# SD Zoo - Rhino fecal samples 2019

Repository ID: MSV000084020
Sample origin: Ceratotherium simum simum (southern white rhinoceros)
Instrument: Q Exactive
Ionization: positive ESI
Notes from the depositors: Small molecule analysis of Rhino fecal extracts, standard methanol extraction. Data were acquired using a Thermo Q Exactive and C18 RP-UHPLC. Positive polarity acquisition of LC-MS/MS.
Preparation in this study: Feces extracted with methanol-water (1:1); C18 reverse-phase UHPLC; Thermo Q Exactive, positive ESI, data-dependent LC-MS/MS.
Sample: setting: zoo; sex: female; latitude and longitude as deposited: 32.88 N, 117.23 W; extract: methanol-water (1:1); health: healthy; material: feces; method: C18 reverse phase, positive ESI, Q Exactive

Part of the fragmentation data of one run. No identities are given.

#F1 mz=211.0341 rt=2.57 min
"61.910","6" "63.987","6" "72.012","6" "81.070","7" "83.085","8"
"91.866","9" "97.065","10" "152.893","6" "191.050","7" "194.044","10"
"211.034","100"

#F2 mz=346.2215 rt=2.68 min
"86.097","4" "114.091","19" "160.097","100" "187.144","14" "346.222","28"

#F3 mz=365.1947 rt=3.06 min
"137.046","31" "165.922","6" "218.958","7" "365.193","100"

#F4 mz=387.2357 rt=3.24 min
"64.293","5" "64.448","5" "68.784","5" "72.540","5" "97.581","5"
"98.686","5" "108.173","5" "155.594","5" "179.775","5" "385.284","6"
"387.235","100"

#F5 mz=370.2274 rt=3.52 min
"118.899","13" "215.974","11" "268.138","12" "341.013","15" "370.227","100"

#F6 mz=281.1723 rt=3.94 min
"55.997","4" "64.845","4" "160.280","5" "281.172","100"

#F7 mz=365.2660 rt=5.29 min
"91.866","6" "190.234","4" "365.267","100"

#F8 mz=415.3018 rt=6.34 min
"57.535","3" "64.563","3" "67.626","3" "73.614","3" "97.271","3"
"111.520","3" "115.037","34" "118.529","3" "119.086","9" "305.516","4"
"415.303","100"

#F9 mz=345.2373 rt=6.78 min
"76.039","23" "199.763","4" "293.164","4" "345.238","100"

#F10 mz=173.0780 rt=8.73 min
"51.914","7" "68.099","7" "149.940","13" "173.079","100"

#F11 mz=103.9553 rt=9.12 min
"58.066","14" "62.929","100" "67.895","7"

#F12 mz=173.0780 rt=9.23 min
"54.598","4" "58.603","5" "71.916","5" "105.168","6" "106.926","6"
"119.351","5" "173.079","100"

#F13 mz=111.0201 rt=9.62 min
"55.055","37" "68.050","28" "69.045","100" "70.040","40" "70.065","47"
"83.060","90" "87.004","38" "88.004","75" "93.045","70" "93.070","63"
"94.040","33"
